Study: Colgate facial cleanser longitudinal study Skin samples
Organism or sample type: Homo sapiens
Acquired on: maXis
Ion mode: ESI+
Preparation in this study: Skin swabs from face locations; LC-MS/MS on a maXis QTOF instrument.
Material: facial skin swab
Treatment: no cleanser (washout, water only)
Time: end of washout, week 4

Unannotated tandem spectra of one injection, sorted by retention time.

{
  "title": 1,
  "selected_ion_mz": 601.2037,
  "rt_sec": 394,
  "Mz": [91.0615, 197.0846, 209.1154, 233.0690, 234.0745, 265.2438, 283.2545, 284.2623, 285.2330, 299.1287, 303.2339, 307.2116, 319.2166, 320.2134, 325.2264, 381.0781, 479.1499, 480.1500, 503.3423, 598.4442, 599.3322, 599.4434],
  "h": [20, 20, 22, 39, 30, 41, 53, 24, 50, 19, 25, 36, 23, 21, 25, 50, 100, 25, 21, 30, 26, 30]
}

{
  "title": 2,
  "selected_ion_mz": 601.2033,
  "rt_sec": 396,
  "Mz": [90.0629, 93.0714, 95.0522, 103.0372, 133.0857, 137.1035, 161.1186, 233.0791, 234.0905, 249.1078, 307.2199, 319.2187, 321.2456, 381.0947, 382.0971, 415.2466, 479.1701, 598.4594, 599.3294, 599.3652, 599.4112, 601.2013],
  "h": [2, 2, 2, 2, 2, 2, 2, 15, 3, 2, 2, 4, 4, 15, 4, 3, 7, 3, 3, 2, 3, 100]
}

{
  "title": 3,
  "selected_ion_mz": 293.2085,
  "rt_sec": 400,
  "Mz": [95.0475, 97.0974, 105.0682, 115.0412, 121.1049, 125.0652, 131.0705, 133.0971, 135.0780, 137.1317, 175.1120, 190.1691, 193.1556, 211.1747, 229.1359, 237.1803, 249.2227, 257.2266, 274.1616, 277.2133, 290.1523, 291.2209],
  "h": [78, 47, 50, 60, 50, 100, 33, 48, 45, 63, 33, 74, 40, 40, 39, 40, 44, 43, 42, 50, 40, 45]
}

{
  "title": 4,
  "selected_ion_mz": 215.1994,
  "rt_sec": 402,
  "Mz": [103.0740, 125.0934, 131.1031, 145.1182, 158.0297, 215.1971],
  "h": [13, 10, 11, 8, 10, 100]
}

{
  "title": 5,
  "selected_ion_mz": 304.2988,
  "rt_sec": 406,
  "Mz": [89.0218, 135.0296, 137.0547, 145.0852, 149.1284, 159.1146, 160.9893, 163.1424, 167.1429, 196.0077, 201.1479, 202.1515, 213.1616, 217.1929, 264.1937, 269.1645, 269.2470, 270.2445, 285.1808, 285.2357, 302.2876, 304.2987],
  "h": [4, 1, 1, 15, 1, 1, 1, 1, 1, 1, 2, 1, 1, 1, 1, 1, 2, 1, 1, 1, 1, 100]
}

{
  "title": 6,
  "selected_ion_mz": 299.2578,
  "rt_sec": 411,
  "Mz": [94.0735, 95.0815, 97.1036, 101.0625, 111.1106, 123.1154, 125.1299, 135.1181, 141.1220, 145.0996, 167.1749, 168.0949, 175.1483, 177.1587, 205.1865, 209.1601, 213.1420, 236.2039, 241.2139, 251.1994, 252.2311, 283.2370],
  "h": [62, 100, 72, 57, 57, 46, 57, 52, 68, 48, 65, 61, 47, 46, 57, 59, 54, 79, 83, 47, 49, 52]
}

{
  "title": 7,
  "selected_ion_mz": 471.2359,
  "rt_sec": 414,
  "Mz": [95.0094, 95.0829, 107.0819, 132.1110, 137.1305, 153.0571, 183.0660, 195.1189, 217.1487, 223.2040, 227.2367, 255.2274, 257.1484, 259.2247, 299.2071, 347.2435, 391.2778, 391.3365, 392.3456, 451.3131, 453.3285, 471.2343],
  "h": [1, 2, 2, 2, 1, 1, 2, 3, 1, 2, 2, 1, 2, 1, 2, 2, 2, 4, 2, 2, 4, 100]
}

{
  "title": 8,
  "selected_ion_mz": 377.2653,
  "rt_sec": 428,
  "Mz": [121.0975, 151.0611, 163.1112, 195.1216, 201.0592, 229.1379, 233.1503, 239.1201, 239.2377, 242.2168, 269.1949, 314.2176, 314.2830, 317.0971, 330.2045, 339.1809, 353.1904, 357.2437, 359.1909, 361.2762, 375.2815, 377.2665],
  "h": [8, 14, 8, 9, 7, 7, 12, 10, 16, 7, 13, 6, 9, 6, 14, 10, 7, 9, 7, 7, 8, 100]
}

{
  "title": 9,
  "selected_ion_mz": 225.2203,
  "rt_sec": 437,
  "Mz": [78.0872, 81.0700, 85.0657, 93.0677, 95.0852, 96.0853, 97.1014, 109.1007, 111.1170, 112.1248, 123.1179, 125.1323, 137.1321, 138.1367, 139.1460, 151.1458, 155.9721, 161.0949, 169.1571, 181.1243, 207.2113, 225.2184],
  "h": [10, 32, 15, 12, 83, 14, 33, 100, 72, 14, 23, 16, 20, 17, 10, 26, 9, 12, 9, 12, 50, 77]
}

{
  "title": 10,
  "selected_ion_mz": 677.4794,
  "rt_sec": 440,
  "Mz": [95.0844, 123.0364, 133.0895, 218.1233, 293.0680, 321.2136, 321.2427, 322.2424, 333.2414, 345.2397, 346.2475, 349.2767, 350.2668, 365.1377, 365.2728, 379.2849, 380.2961, 674.3913, 675.4034, 675.4476, 675.4819, 677.4863],
  "h": [2, 2, 2, 2, 2, 2, 11, 2, 3, 3, 2, 2, 2, 2, 3, 30, 7, 3, 4, 3, 3, 100]
}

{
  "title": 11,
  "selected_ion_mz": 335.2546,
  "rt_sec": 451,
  "Mz": [131.0069, 137.1308, 148.0436, 159.1154, 167.0387, 168.1368, 177.1239, 207.1408, 217.0605, 229.2078, 249.1940, 275.1097, 288.2503, 298.2770, 305.2535, 333.1497, 333.1691, 333.2411, 333.2836, 335.2542],
  "h": [1, 1, 1, 1, 1, 1, 1, 1, 1, 1, 1, 1, 1, 1, 3, 1, 1, 6, 1, 100]
}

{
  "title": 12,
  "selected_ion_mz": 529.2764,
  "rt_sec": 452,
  "Mz": [97.1007, 117.0909, 173.0759, 195.1021, 195.1368, 217.0924, 239.2361, 245.0560, 259.1239, 300.2619, 309.2710, 313.2767, 314.2174, 319.2258, 321.2467, 325.1330, 353.2591, 371.2578, 505.3865, 527.3217, 527.3671, 529.2758],
  "h": [4, 4, 5, 4, 8, 4, 5, 6, 4, 5, 6, 4, 4, 6, 5, 4, 5, 6, 5, 9, 9, 100]
}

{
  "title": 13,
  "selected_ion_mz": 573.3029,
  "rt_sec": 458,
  "Mz": [143.0642, 180.0772, 195.0702, 223.0959, 247.2148, 249.1800, 259.1357, 261.1371, 275.1534, 301.1735, 301.2094, 315.1638, 395.3651, 413.3720, 473.3498, 493.4062, 570.3947, 570.4976, 570.5386, 571.3618, 571.4102, 573.3010],
  "h": [3, 4, 5, 3, 4, 5, 5, 4, 4, 4, 4, 3, 3, 6, 3, 14, 3, 7, 5, 3, 12, 100]
}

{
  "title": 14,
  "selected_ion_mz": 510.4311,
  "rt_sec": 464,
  "Mz": [95.0835, 97.0359, 133.0842, 147.1193, 177.1089, 196.0666, 211.1307, 221.1408, 283.1687, 299.2540, 299.2907, 300.2926, 335.2547, 371.2403, 449.3670, 455.3095, 493.4050, 494.4052, 495.4162, 507.3555, 508.3492, 510.4283],
  "h": [5, 5, 20, 6, 6, 5, 5, 8, 24, 7, 7, 5, 5, 5, 5, 6, 100, 34, 11, 5, 10, 56]
}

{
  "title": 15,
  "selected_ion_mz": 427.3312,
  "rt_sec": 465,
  "Mz": [83.0715, 95.0500, 117.0734, 121.0679, 123.1183, 124.1044, 139.1008, 169.0983, 177.1220, 198.1006, 201.1035, 207.1569, 207.1806, 270.2511, 300.2115, 306.2854, 309.2987, 355.1528, 391.2888, 425.1588, 425.2398, 425.3258],
  "h": [63, 62, 60, 59, 55, 70, 56, 70, 68, 57, 49, 52, 56, 52, 56, 57, 52, 62, 56, 100, 76, 57]
}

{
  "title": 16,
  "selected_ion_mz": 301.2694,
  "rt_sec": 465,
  "Mz": [81.0570, 89.0621, 95.0835, 109.1036, 111.1022, 121.0666, 124.1170, 137.1387, 179.1807, 213.1584, 221.2357, 230.1588, 237.2277, 239.2178, 240.2318, 241.2351, 251.2410, 258.2249, 258.2627, 264.2166, 284.1509, 285.1424],
  "h": [7, 8, 9, 15, 10, 10, 12, 11, 11, 7, 11, 8, 8, 100, 11, 9, 8, 12, 8, 9, 9, 8]
}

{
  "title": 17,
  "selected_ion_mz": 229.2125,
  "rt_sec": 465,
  "Mz": [99.0825, 103.0758, 125.0948, 186.9573, 201.1749, 229.2105],
  "h": [17, 10, 9, 6, 27, 100]
}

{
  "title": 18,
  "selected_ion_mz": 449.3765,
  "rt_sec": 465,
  "Mz": [89.0634, 99.0404, 133.0800, 135.1164, 141.1608, 177.0949, 185.0925, 195.1238, 211.1330, 211.2416, 239.1440, 240.1514, 259.1646, 293.1816, 299.2833, 300.2777, 321.1310, 321.2117, 361.0597, 433.3074, 447.2739, 447.3285],
  "h": [45, 13, 58, 14, 28, 29, 13, 14, 12, 13, 100, 19, 12, 11, 25, 12, 11, 13, 12, 14, 17, 29]
}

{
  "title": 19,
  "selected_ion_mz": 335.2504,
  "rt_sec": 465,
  "Mz": [108.0964, 109.0648, 137.1064, 163.0464, 172.9901, 191.1840, 195.1384, 208.1558, 263.1672, 278.2258, 309.3046, 319.2460, 333.2192, 333.3127],
  "h": [60, 68, 22, 59, 78, 46, 100, 91, 60, 40, 54, 67, 51, 60]
}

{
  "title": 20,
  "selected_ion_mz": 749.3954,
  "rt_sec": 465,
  "Mz": [95.0359, 163.0974, 271.0435, 283.1820, 306.1092, 341.2029, 383.3050, 389.2542, 421.2637, 423.2837, 423.3062, 629.3189, 629.4244, 629.5085, 630.4077, 630.4549, 746.4254, 746.4787, 747.4540, 747.5052, 747.5727, 749.3890],
  "h": [2, 3, 3, 3, 3, 3, 3, 3, 4, 3, 4, 3, 11, 3, 4, 7, 3, 7, 6, 6, 3, 100]
}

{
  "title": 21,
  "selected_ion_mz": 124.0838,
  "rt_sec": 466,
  "Mz": [82.9287, 83.0598, 105.9509],
  "h": [100, 66, 51]
}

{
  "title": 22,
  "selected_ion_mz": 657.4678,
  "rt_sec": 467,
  "Mz": [101.0681, 105.0514, 113.1010, 146.1285, 159.1077, 214.1150, 219.1210, 227.2099, 269.1425, 280.2357, 297.1865, 311.2305, 321.0526, 343.1509, 355.2263, 371.2088, 427.3918, 475.2199, 487.3155, 640.4595, 654.4883, 655.3915],
  "h": [80, 70, 67, 64, 99, 65, 81, 80, 76, 70, 94, 68, 66, 74, 69, 70, 70, 86, 65, 100, 64, 67]
}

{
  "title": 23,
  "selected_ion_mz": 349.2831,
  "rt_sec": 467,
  "Mz": [121.0964, 131.0706, 138.1031, 177.1184, 179.0445, 183.1021, 193.1561, 206.0199, 237.2156, 283.2544, 301.2171, 305.2656, 306.2566, 311.2551, 315.1474, 347.2528, 347.3171],
  "h": [33, 16, 27, 6, 16, 25, 29, 15, 32, 16, 16, 18, 19, 16, 10, 100, 29]
}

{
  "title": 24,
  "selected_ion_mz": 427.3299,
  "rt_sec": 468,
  "Mz": [95.0477, 97.0625, 101.0741, 107.0656, 109.0563, 110.1018, 135.0694, 149.1303, 153.0835, 153.0997, 195.1147, 235.1557, 239.2278, 263.2088, 316.2576, 317.2547, 399.3472, 409.3101, 425.1711, 425.2801, 425.3611, 425.3958],
  "h": [44, 54, 88, 79, 59, 47, 42, 53, 41, 72, 48, 47, 47, 43, 45, 73, 48, 93, 53, 100, 65, 42]
}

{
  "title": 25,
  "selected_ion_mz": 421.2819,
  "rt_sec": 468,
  "Mz": [133.0758, 135.1212, 137.1223, 149.0474, 151.1082, 165.0876, 195.0939, 216.0376, 230.0657, 230.1242, 232.1301, 253.1198, 365.0261, 375.1910, 382.2939, 403.2299, 405.2896, 405.3496, 407.3441, 419.2652, 419.3342, 421.2859],
  "h": [2, 2, 1, 1, 2, 2, 2, 2, 1, 2, 2, 2, 2, 1, 1, 2, 4, 3, 2, 3, 4, 100]
}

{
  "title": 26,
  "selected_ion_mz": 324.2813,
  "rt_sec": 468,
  "Mz": [95.0814, 97.0618, 111.1120, 121.0983, 135.1118, 153.1202, 157.1159, 163.1389, 167.1364, 171.1321, 177.1613, 185.1495, 199.1623, 213.1788, 227.1932, 247.2346, 248.2356, 265.2443, 266.2469, 283.2555, 284.2602, 284.2831],
  "h": [10, 9, 12, 12, 12, 9, 15, 9, 9, 9, 9, 10, 14, 12, 17, 41, 12, 98, 16, 100, 18, 24]
}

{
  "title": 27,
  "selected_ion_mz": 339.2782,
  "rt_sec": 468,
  "Mz": [97.0964, 101.0746, 105.0691, 111.0739, 115.0702, 149.1292, 155.1063, 208.1693, 223.0775, 227.2221, 236.1273, 257.0910, 263.2317, 275.1908, 279.1153, 293.2409, 307.2524, 317.2616, 321.3145, 337.0941, 337.1518, 339.2786],
  "h": [5, 2, 4, 2, 2, 4, 3, 2, 2, 3, 2, 2, 5, 2, 3, 4, 15, 3, 4, 11, 3, 100]
}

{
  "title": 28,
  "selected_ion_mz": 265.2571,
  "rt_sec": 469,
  "Mz": [81.0675, 83.0831, 85.1002, 93.0664, 95.0831, 97.0612, 97.0981, 100.0831, 101.0527, 107.0450, 107.0838, 109.0946, 113.0978, 119.0822, 121.0967, 133.0993, 135.1122, 163.1408, 177.1570, 235.1975, 247.2330, 248.2340],
  "h": [8, 8, 7, 13, 11, 15, 15, 7, 8, 7, 13, 14, 9, 8, 53, 7, 18, 18, 8, 8, 100, 19]
}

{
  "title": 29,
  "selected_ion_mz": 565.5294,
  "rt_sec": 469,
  "Mz": [97.0978, 121.0991, 135.1178, 139.1097, 163.1434, 171.1336, 181.1563, 191.1722, 195.1686, 199.1658, 209.1857, 213.1803, 227.1939, 247.2358, 265.2465, 266.2496, 283.2560, 284.2604, 309.2690, 529.4843, 547.4991, 563.3975],
  "h": [7, 6, 4, 5, 4, 4, 5, 6, 5, 5, 4, 6, 6, 23, 100, 19, 98, 16, 7, 4, 6, 5]
}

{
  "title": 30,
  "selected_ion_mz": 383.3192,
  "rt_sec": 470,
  "Mz": [97.0664, 97.0985, 123.1060, 135.1138, 172.9743, 179.0811, 191.1553, 193.1355, 195.0468, 205.1787, 209.1703, 235.1160, 237.0854, 269.0570, 293.2137, 305.2850, 324.3377, 365.2736, 381.1060, 381.1408, 381.1845, 381.2755],
  "h": [80, 32, 74, 100, 32, 40, 38, 35, 34, 38, 32, 32, 36, 44, 32, 35, 40, 58, 60, 37, 58, 50]
}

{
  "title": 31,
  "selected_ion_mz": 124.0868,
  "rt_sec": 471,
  "Mz": [123.0783, 123.1133, 123.9653, 124.0344, 124.0860],
  "h": [4, 3, 14, 5, 100]
}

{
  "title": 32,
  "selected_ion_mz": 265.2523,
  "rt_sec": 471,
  "Mz": [97.0607, 135.1180, 151.1549, 165.1518, 195.1482, 204.1953, 247.2375, 248.2245, 265.2493],
  "h": [12, 20, 7, 11, 7, 10, 28, 10, 100]
}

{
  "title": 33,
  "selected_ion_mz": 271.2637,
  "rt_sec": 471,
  "Mz": [97.0967, 103.0749, 109.0580, 109.0941, 111.1130, 113.0534, 117.0888, 129.0751, 153.1156, 177.1285, 186.1589, 187.1549, 195.1749, 197.0716, 209.0859, 215.1006, 229.2072, 233.2217, 236.1945, 251.2310, 255.2469, 268.2676],
  "h": [47, 66, 23, 39, 51, 57, 44, 50, 93, 47, 44, 49, 54, 54, 50, 55, 51, 28, 49, 100, 42, 16]
}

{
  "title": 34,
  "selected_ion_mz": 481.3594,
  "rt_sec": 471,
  "Mz": [109.0976, 135.0805, 177.0840, 191.1322, 201.1568, 203.1273, 223.0836, 226.1015, 229.1333, 238.2443, 253.1310, 257.2233, 275.1448, 296.2607, 347.2250, 349.1877, 383.7647, 441.2890, 463.3492, 478.3817, 479.2856, 479.3351],
  "h": [21, 18, 18, 20, 21, 17, 15, 18, 35, 17, 19, 19, 17, 17, 16, 18, 15, 30, 18, 21, 33, 100]
}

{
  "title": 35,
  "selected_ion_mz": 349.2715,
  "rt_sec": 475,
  "Mz": [99.0836, 137.1345, 140.0675, 163.1151, 179.1404, 181.0406, 207.1700, 213.1104, 215.1936, 249.1542, 250.2145, 251.2291, 275.2334, 303.2417, 305.1736, 305.2567, 327.1590, 330.1433, 331.1845, 347.1491, 347.2619, 349.2690],
  "h": [5, 5, 4, 5, 4, 4, 5, 5, 4, 4, 4, 3, 3, 3, 3, 5, 3, 5, 4, 4, 5, 100]
}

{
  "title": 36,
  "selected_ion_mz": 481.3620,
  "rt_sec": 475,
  "Mz": [124.1198, 133.0851, 147.1153, 151.0737, 179.1047, 181.1029, 225.1078, 231.2041, 239.2341, 242.2090, 253.2152, 262.1935, 272.2660, 277.0969, 291.1564, 365.1891, 385.2691, 398.3229, 421.1913, 463.4012, 479.3356, 481.3637],
  "h": [3, 5, 4, 5, 3, 3, 4, 5, 4, 5, 4, 3, 3, 4, 4, 4, 4, 5, 4, 5, 13, 100]
}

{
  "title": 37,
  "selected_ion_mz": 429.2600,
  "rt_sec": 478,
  "Mz": [96.0857, 111.0810, 153.1021, 154.0929, 155.1082, 161.1340, 171.0974, 175.1064, 185.1283, 194.8833, 197.0828, 226.1103, 324.3294, 371.3093, 393.3844, 409.2867, 410.3318, 411.3637, 413.3705, 427.2171, 427.3106, 429.2610],
  "h": [5, 5, 5, 6, 9, 7, 7, 5, 6, 5, 6, 5, 7, 5, 5, 5, 5, 8, 19, 7, 11, 100]
}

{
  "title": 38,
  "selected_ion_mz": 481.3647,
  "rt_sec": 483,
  "Mz": [127.0735, 139.1142, 161.0990, 177.1151, 181.0538, 214.1639, 225.0562, 239.1663, 240.1604, 243.2320, 256.2007, 265.0422, 283.1717, 311.2920, 318.1803, 321.2487, 339.1137, 463.4008, 464.3372, 479.2653, 479.3418, 481.3650],
  "h": [6, 8, 6, 6, 6, 9, 6, 12, 9, 5, 7, 5, 6, 21, 6, 6, 6, 17, 7, 20, 22, 100]
}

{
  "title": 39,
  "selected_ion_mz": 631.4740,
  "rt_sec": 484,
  "Mz": [97.0680, 151.1100, 165.0883, 172.1190, 178.0775, 233.1499, 240.1093, 251.1244, 279.1731, 291.2694, 295.2270, 317.1734, 347.2606, 359.2227, 397.3047, 417.2912, 431.3278, 437.3416, 554.4143, 628.4247, 629.4382, 631.4741],
  "h": [4, 6, 5, 4, 4, 5, 5, 4, 4, 4, 4, 6, 4, 4, 4, 4, 4, 4, 4, 4, 18, 100]
}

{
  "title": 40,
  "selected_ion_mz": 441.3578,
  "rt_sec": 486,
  "Mz": [108.0440, 133.0939, 141.0916, 142.0795, 153.0729, 157.0655, 161.1360, 187.1321, 190.0999, 199.1147, 216.1690, 243.2316, 261.2454, 291.2780, 301.2050, 311.2979, 315.2441, 321.2126, 391.3481, 425.3651, 439.1396, 441.3544],
  "h": [11, 11, 10, 11, 9, 9, 10, 15, 9, 8, 12, 9, 10, 8, 10, 16, 9, 9, 12, 9, 9, 100]
}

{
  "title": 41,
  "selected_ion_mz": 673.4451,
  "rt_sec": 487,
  "Mz": [171.1437, 191.1398, 197.0736, 201.1621, 233.1516, 251.2001, 291.1973, 312.3082, 319.2437, 321.2533, 337.2003, 367.2296, 375.2668, 389.1884, 407.1835, 413.2658, 441.3103, 615.4462, 616.4479, 671.4436, 671.4905, 673.4504],
  "h": [2, 3, 2, 2, 2, 2, 2, 2, 2, 1, 2, 2, 2, 2, 3, 2, 2, 8, 2, 2, 2, 100]
}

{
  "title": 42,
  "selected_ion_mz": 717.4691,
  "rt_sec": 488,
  "Mz": [125.0947, 167.1030, 168.0915, 173.1158, 193.1340, 209.1777, 240.1612, 241.1786, 263.2424, 301.0708, 305.1124, 321.1721, 323.1364, 347.2411, 363.2065, 510.2765, 619.4549, 653.4241, 713.5018, 714.5266, 715.4694, 715.5208],
  "h": [40, 30, 29, 26, 36, 30, 26, 27, 36, 24, 39, 41, 39, 24, 29, 29, 31, 24, 24, 25, 100, 81]
}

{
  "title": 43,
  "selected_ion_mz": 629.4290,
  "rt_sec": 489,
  "Mz": [87.0449, 108.0823, 167.0541, 171.0103, 175.1312, 189.0894, 211.2071, 216.0946, 226.1603, 285.2036, 299.2646, 310.2218, 311.0905, 322.2333, 363.1506, 437.3452, 532.3404, 571.4411, 609.4569, 627.3707, 627.4333, 629.4360],
  "h": [18, 16, 18, 17, 19, 16, 16, 17, 18, 20, 21, 15, 23, 18, 35, 15, 16, 33, 19, 18, 15, 100]
}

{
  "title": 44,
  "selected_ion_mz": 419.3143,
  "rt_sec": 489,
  "Mz": [169.0964, 176.0587, 183.0527, 191.0444, 195.0948, 207.1299, 235.2010, 249.1032, 249.1283, 249.8858, 291.1190, 321.1295, 337.1567, 345.2188, 394.2174, 401.4209, 417.2488],
  "h": [79, 47, 24, 64, 31, 92, 53, 100, 52, 24, 65, 68, 41, 24, 32, 68, 33]
}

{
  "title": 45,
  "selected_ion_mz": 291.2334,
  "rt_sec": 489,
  "Mz": [115.0672, 135.0990, 163.1013, 163.1460, 176.0314, 177.8513, 224.1200, 227.1225, 239.1310, 289.1619, 289.2543, 291.2300],
  "h": [14, 11, 8, 12, 18, 3, 9, 12, 25, 12, 9, 100]
}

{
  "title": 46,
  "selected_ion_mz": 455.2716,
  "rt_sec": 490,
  "Mz": [91.0489, 111.0792, 137.1381, 156.1088, 161.1161, 173.0848, 179.1025, 180.1608, 189.9269, 196.1017, 215.1485, 218.2058, 265.2180, 277.1334, 325.1544, 389.3065, 396.3710, 409.3061, 439.4524, 453.3656, 453.4185, 455.2747],
  "h": [3, 5, 2, 4, 2, 3, 5, 4, 3, 3, 3, 3, 4, 4, 3, 4, 3, 4, 4, 3, 3, 100]
}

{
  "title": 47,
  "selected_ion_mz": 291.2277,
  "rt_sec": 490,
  "Mz": [133.1079, 145.0837, 164.8826, 172.0286, 205.1272, 245.2330, 273.1288, 285.1174],
  "h": [60, 45, 100, 23, 43, 30, 59, 56]
}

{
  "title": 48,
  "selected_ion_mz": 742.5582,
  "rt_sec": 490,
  "Mz": [89.0635, 109.0698, 133.0988, 173.1282, 233.0480, 253.1277, 297.2403, 311.1869, 311.2779, 312.2869, 313.3109, 319.2122, 323.1718, 353.2491, 417.2424, 543.2724, 681.5063, 725.5174, 725.5672, 739.5017, 739.5541, 740.4767],
  "h": [6, 8, 6, 5, 5, 6, 9, 10, 100, 24, 6, 5, 5, 7, 5, 6, 6, 6, 5, 5, 6, 6]
}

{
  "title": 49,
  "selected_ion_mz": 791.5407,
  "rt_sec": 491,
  "Mz": [93.0684, 171.1332, 172.1303, 183.0604, 235.1547, 251.0796, 289.1581, 293.2035, 304.2336, 325.2114, 331.1115, 371.1687, 393.3036, 415.2846, 467.2647, 498.3637, 575.3979, 593.3473, 788.4847, 789.5285, 789.5994, 791.5332],
  "h": [9, 7, 9, 8, 11, 8, 8, 11, 7, 10, 9, 9, 7, 8, 8, 8, 7, 9, 8, 100, 10, 42]
}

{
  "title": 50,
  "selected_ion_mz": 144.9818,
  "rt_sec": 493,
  "Mz": [103.9555, 121.9658, 122.9691, 131.9632, 144.9813],
  "h": [11, 100, 7, 10, 82]
}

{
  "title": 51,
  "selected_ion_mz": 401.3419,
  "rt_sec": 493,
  "Mz": [95.0862, 109.1127, 124.0593, 159.1054, 160.1145, 197.1272, 215.1882, 218.1694, 223.1240, 263.1374, 268.2052, 271.2006, 296.2812, 296.3110, 299.1441, 311.2770, 311.3139, 383.3394, 399.2153, 399.2714, 399.3332, 399.3860],
  "h": [66, 50, 55, 50, 58, 91, 55, 100, 54, 60, 64, 67, 72, 88, 57, 77, 51, 86, 80, 57, 90, 57]
}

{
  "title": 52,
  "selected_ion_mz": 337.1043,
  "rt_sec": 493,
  "Mz": [122.9562, 163.1431, 171.1374, 175.0939, 177.1847, 179.1749, 193.2103, 195.1216, 223.2250, 277.0028, 277.1519, 279.1076, 293.2365, 335.1743, 335.2246],
  "h": [63, 80, 85, 66, 62, 71, 68, 81, 43, 48, 20, 92, 34, 100, 71]
}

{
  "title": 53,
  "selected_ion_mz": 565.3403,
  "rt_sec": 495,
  "Mz": [85.0651, 93.0809, 163.0744, 191.1172, 197.0709, 205.1192, 215.1737, 219.0949, 269.2437, 311.2928, 312.2865, 485.3777, 486.3824, 487.3905, 532.4912, 544.4688, 545.4730, 549.4338, 562.4850, 563.1318, 563.3726, 563.4860],
  "h": [2, 2, 2, 2, 2, 2, 2, 2, 2, 13, 5, 100, 33, 2, 2, 4, 3, 2, 2, 2, 5, 2]
}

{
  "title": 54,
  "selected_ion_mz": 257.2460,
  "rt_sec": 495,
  "Mz": [83.0875, 93.0644, 95.0825, 97.0863, 103.0709, 107.0726, 115.0687, 117.0857, 121.0983, 123.0743, 125.0815, 137.1330, 139.1040, 159.1404, 173.1274, 205.1943, 207.2404, 229.1839, 229.2133, 231.2292, 247.2156, 248.2232],
  "h": [5, 3, 6, 3, 5, 3, 7, 9, 3, 3, 3, 4, 4, 3, 4, 4, 5, 14, 100, 4, 17, 5]
}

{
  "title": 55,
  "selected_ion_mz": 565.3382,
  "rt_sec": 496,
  "Mz": [189.1419, 213.2276, 279.2023, 282.3033, 288.2397, 298.2484, 308.1620, 310.1611, 311.3409, 312.2791, 315.2588, 405.3208, 485.2264, 485.3721, 485.4029, 486.3949, 487.3864, 507.4464, 563.1741, 563.3719, 563.4409, 563.4739],
  "h": [9, 9, 10, 8, 9, 9, 10, 11, 9, 8, 10, 12, 9, 89, 100, 45, 18, 9, 9, 14, 13, 11]
}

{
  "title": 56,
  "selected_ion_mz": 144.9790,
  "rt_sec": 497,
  "Mz": [121.9641, 122.9667, 131.9577, 144.9763],
  "h": [100, 7, 6, 63]
}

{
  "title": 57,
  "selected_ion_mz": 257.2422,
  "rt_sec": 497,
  "Mz": [95.0871, 101.0606, 127.1453, 167.1337, 187.1799, 229.1538, 229.1943, 229.2138, 229.2397, 230.2061, 239.2298, 247.2082, 247.2350],
  "h": [77, 37, 37, 60, 38, 30, 80, 79, 100, 27, 33, 63, 42]
}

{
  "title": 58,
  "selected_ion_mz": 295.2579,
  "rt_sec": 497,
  "Mz": [91.0543, 95.0839, 105.0668, 109.0906, 111.1130, 112.1085, 125.1281, 139.0977, 143.1109, 155.1126, 161.1284, 207.0821, 207.1422, 211.1798, 221.0971, 221.2189, 245.2338, 246.2297, 249.1297, 263.2215, 263.2419, 264.2397],
  "h": [36, 64, 33, 51, 53, 32, 38, 33, 36, 34, 54, 35, 37, 45, 45, 63, 51, 44, 32, 95, 100, 55]
}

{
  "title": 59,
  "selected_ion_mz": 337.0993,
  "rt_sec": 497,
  "Mz": [97.0996, 99.0827, 108.0806, 129.1331, 176.0757, 179.0613, 221.1371, 245.2113, 249.1124, 298.3008, 298.3336, 335.1365, 335.1767, 337.0958],
  "h": [4, 10, 13, 6, 11, 8, 11, 12, 13, 51, 6, 3, 9, 100]
}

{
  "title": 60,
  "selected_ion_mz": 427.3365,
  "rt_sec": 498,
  "Mz": [84.0911, 96.9267, 97.0638, 115.0665, 125.0530, 143.0589, 143.0768, 159.9483, 161.0879, 189.1568, 190.1622, 193.1459, 239.2133, 267.2236, 267.2836, 324.3175, 351.1571, 409.3120, 409.3408, 425.2751, 425.3244, 427.3322],
  "h": [19, 20, 36, 17, 100, 35, 23, 17, 24, 17, 15, 23, 15, 16, 17, 15, 15, 18, 23, 26, 16, 30]
}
